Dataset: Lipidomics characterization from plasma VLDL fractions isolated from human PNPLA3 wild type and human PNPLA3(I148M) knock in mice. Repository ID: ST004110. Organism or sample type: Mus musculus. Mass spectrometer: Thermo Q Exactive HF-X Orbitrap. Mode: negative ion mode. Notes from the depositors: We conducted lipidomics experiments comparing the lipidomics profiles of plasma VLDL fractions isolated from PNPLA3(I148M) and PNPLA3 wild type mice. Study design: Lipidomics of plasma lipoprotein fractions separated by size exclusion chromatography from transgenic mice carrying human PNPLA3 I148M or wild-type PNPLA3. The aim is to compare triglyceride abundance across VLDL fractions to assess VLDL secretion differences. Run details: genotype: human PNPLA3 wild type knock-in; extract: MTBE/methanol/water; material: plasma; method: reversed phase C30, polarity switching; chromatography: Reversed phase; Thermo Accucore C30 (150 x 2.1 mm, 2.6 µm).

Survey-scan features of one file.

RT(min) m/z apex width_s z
18.30 304.1269 5.6e4 4 -
18.31 249.1185 9.4e4 33 -
18.31 859.6922 8.9e4 7 -
18.31 719.5864 7.8e4 8 -
18.31 375.1643 7.4e4 11 -
18.31 640.8100 7.1e4 18 -
18.33 400.1093 7.3e4 9 -
18.33 236.1057 6.9e4 19 -
18.33 225.8970 6.5e4 15 -
18.34 238.9319 8.8e4 7 -
18.34 713.6213 6.5e4 7 -
18.36 287.0696 9.7e4 37 -
18.37 280.0901 1.1e5 101 -
18.37 525.4904 8.6e4 18 -
18.37 550.9451 6.1e4 21 -
18.39 325.9561 6.3e4 7 -
18.39 323.0364 5.7e4 12 -
18.40 356.9013 1.4e5 5 -
18.40 337.9065 1.3e5 9 -
18.42 243.0604 1.1e5 123 -
18.42 484.9553 9.2e4 6 -
18.42 610.8423 7.3e4 9 -
18.42 385.9393 6.7e4 10 -
18.42 229.1085 6.2e4 10 -
18.43 231.0486 9.9e4 16 -
18.43 427.9716 8.5e4 35 -
18.43 758.9434 8.4e4 17 -
18.45 495.4791 2.1e5 112 -
18.45 1079.8590 1.6e5 6 1
18.45 514.9214 8.5e4 7 -
18.45 342.0530 7.3e4 4 -
18.45 300.9760 5.7e4 11 -
18.46 539.5053 1.9e5 54 -
18.46 701.5852 1.2e5 26 -
18.46 540.8578 9.8e4 20 -
18.46 374.9071 7.2e4 18 -
18.46 285.9092 6.0e4 10 -
18.46 456.8978 5.2e4 9 -
18.48 991.9021 1.1e5 7 1
18.48 396.8916 9.9e4 27 -
18.48 264.9345 9.0e4 72 -
18.48 399.9601 9.0e4 26 -
18.48 250.9643 9.0e4 17 -
18.48 411.3850 6.3e4 6 -
18.48 538.5291 5.8e4 7 -
18.48 204.9700 5.2e4 11 -
18.49 232.9319 1.2e5 18 -
18.49 467.9485 7.4e4 28 -
18.51 248.9495 2.0e5 7 -
18.51 500.4393 8.8e4 22 -
18.51 582.9090 6.8e4 13 -
18.52 238.0079 8.0e4 22 -
18.53 247.9833 5.2e4 5 -
18.56 719.5873 9.1e4 13 -
18.56 482.9574 8.2e4 31 -
18.56 253.0892 8.0e4 11 -
18.56 315.1424 7.5e4 9 -
18.56 259.9358 6.8e4 14 -
18.56 455.4115 5.2e4 7 -
18.58 536.8638 8.3e4 17 -
18.58 346.9975 8.3e4 44 -
18.58 428.1011 7.5e4 10 -
18.58 285.9676 7.4e4 9 -
18.58 425.4005 6.3e4 8 -
18.58 375.1639 5.5e4 9 -
18.59 372.1271 6.8e4 14 -
18.61 496.4827 9.6e4 70 -
18.61 231.0485 7.8e4 16 -
18.61 484.9550 7.7e4 9 -
18.62 313.0468 6.2e4 18 -
18.64 536.9294 1.1e5 134 -
18.64 540.5089 8.0e4 32 -
18.64 361.1484 7.5e4 8 -
18.64 624.8602 6.1e4 25 -
18.65 273.1207 9.9e4 10 -
18.65 762.6026 9.3e4 28 -
18.65 238.9318 9.0e4 14 -
18.65 386.1299 6.6e4 26 -
18.65 285.9092 6.0e4 8 -
18.67 736.5862 7.4e4 22 -
18.68 224.9901 1.4e5 40 -
18.68 640.8094 5.4e4 16 -
18.70 337.9066 1.0e5 24 -
18.70 654.8255 9.2e4 11 -
18.70 485.4209 7.9e4 13 -
18.70 584.5332 7.2e4 5 -
18.70 208.0494 6.4e4 7 -
18.71 287.0696 8.8e4 17 -
18.71 758.9435 6.8e4 7 -
18.72 208.0726 9.5e4 13 -
18.72 249.2140 9.0e4 11 -
18.72 236.1059 8.0e4 5 -
18.72 743.5956 5.4e4 11 -
18.74 228.9054 1.5e5 7 -
18.74 260.9162 1.1e5 15 -
18.74 292.0904 8.2e4 10 -
18.75 356.9013 1.8e5 5 -
18.75 317.9657 9.1e4 7 -
18.75 207.9310 8.3e4 38 -
18.75 553.5024 5.2e4 11 -
18.78 219.0984 6.9e4 6 -
18.78 247.7944 6.8e4 47 -
18.80 209.9267 7.5e4 8 -
18.80 314.1094 6.4e4 5 -
18.80 411.3852 5.3e4 9 -
18.81 224.9864 1.6e5 21 -
18.81 232.9319 9.7e4 26 -
18.81 840.9463 9.7e4 67 -
18.81 719.5871 7.7e4 36 -
18.81 552.5452 7.4e4 7 -
18.83 253.0893 1.0e5 25 -
18.83 582.9090 9.7e4 25 -
18.83 300.9760 9.0e4 9 -
18.83 371.1688 6.4e4 10 -
18.83 612.5640 5.7e4 7 -
18.83 239.0740 5.2e4 7 -
18.84 690.9555 1.1e5 26 -
18.84 513.4518 9.4e4 24 -
18.84 525.4904 8.9e4 22 -
18.86 534.9319 6.5e4 12 -
18.87 374.9070 8.2e4 6 -
18.87 737.5809 5.3e4 9 -
18.89 244.1066 7.4e4 12 -
18.89 367.9073 6.9e4 22 -
18.89 212.9877 6.5e4 7 -
18.90 602.8533 6.6e4 15 -
18.92 346.9975 9.3e4 16 -
18.92 241.0948 8.3e4 40 -
18.92 372.1271 8.3e4 23 -
18.92 208.0494 7.3e4 18 -
18.93 245.9891 8.9e4 27 -
18.93 736.5866 7.0e4 18 -
18.93 293.1030 5.6e4 6 -
18.94 538.9267 9.1e4 37 -
18.94 536.8640 7.6e4 8 -
18.94 385.1347 6.7e4 17 -
18.96 385.9394 7.3e4 41 -
18.97 294.1794 7.4e4 24 -
18.97 743.5947 7.3e4 7 -
18.97 400.1086 6.9e4 9 -
18.99 510.4977 1.0e5 47 -
18.99 315.1035 7.3e4 8 -
18.99 579.5726 7.0e4 4 -
18.99 399.9601 6.6e4 12 -
18.99 262.1236 6.5e4 8 -
18.99 386.1304 6.0e4 5 -
19.00 224.9859 1.4e5 10 -
19.00 427.1565 7.7e4 10 -
19.00 439.8893 7.6e4 26 -
19.00 642.8071 6.5e4 8 -
19.00 229.1077 5.6e4 8 -
19.02 582.8821 5.9e4 6 -
19.02 334.8978 5.7e4 8 -
19.03 500.9064 6.6e4 14 -
19.03 472.9359 6.1e4 18 -
19.05 257.1254 8.5e4 23 -
19.05 337.9064 8.1e4 19 -
19.05 569.5144 7.8e4 17 -
19.05 236.1056 7.6e4 8 -
19.06 550.8801 1.2e5 15 -
19.06 511.4739 1.1e5 28 -
19.06 694.6371 1.0e5 5 -
19.06 554.8739 9.9e4 54 -
19.06 315.0819 8.6e4 33 -
19.06 228.9054 7.1e4 5 -
19.06 623.5989 6.7e4 8 -
19.06 457.1668 5.8e4 8 -
19.06 607.6044 5.7e4 9 -
19.06 638.8125 5.6e4 5 -
19.08 553.5220 8.4e4 32 -
19.08 286.1163 7.0e4 5 -
19.08 428.1015 5.2e4 11 -
19.09 238.0076 5.2e4 4 -
19.11 624.8592 8.9e4 8 -
19.11 249.2142 8.7e4 25 -
19.11 259.9359 8.6e4 5 -
19.11 552.9427 7.0e4 11 -
19.11 262.9896 6.6e4 20 -
19.12 485.4203 8.9e4 14 -
19.12 250.1602 7.0e4 5 -
19.14 602.8534 7.3e4 11 -
19.14 273.1207 6.8e4 4 -
19.14 265.1477 5.9e4 8 -
19.15 550.9454 8.1e4 8 -
19.15 301.5268 6.0e4 10 -
19.16 224.9892 1.4e5 12 -
19.16 266.9105 9.3e4 28 -
19.16 231.0483 8.5e4 10 -
19.16 203.0207 8.5e4 11 -
19.16 920.9529 8.2e4 14 -
19.18 654.8259 9.4e4 54 -
19.18 371.1686 7.5e4 9 -
19.18 239.9029 7.0e4 18 -
19.18 250.9643 6.9e4 22 -
19.18 552.5448 6.3e4 13 -
19.18 331.1128 6.2e4 11 -
19.18 346.9977 5.4e4 11 -
19.19 342.0534 9.5e4 26 -
19.19 1029.8719 8.3e4 7 -
19.19 209.9264 6.8e4 18 -
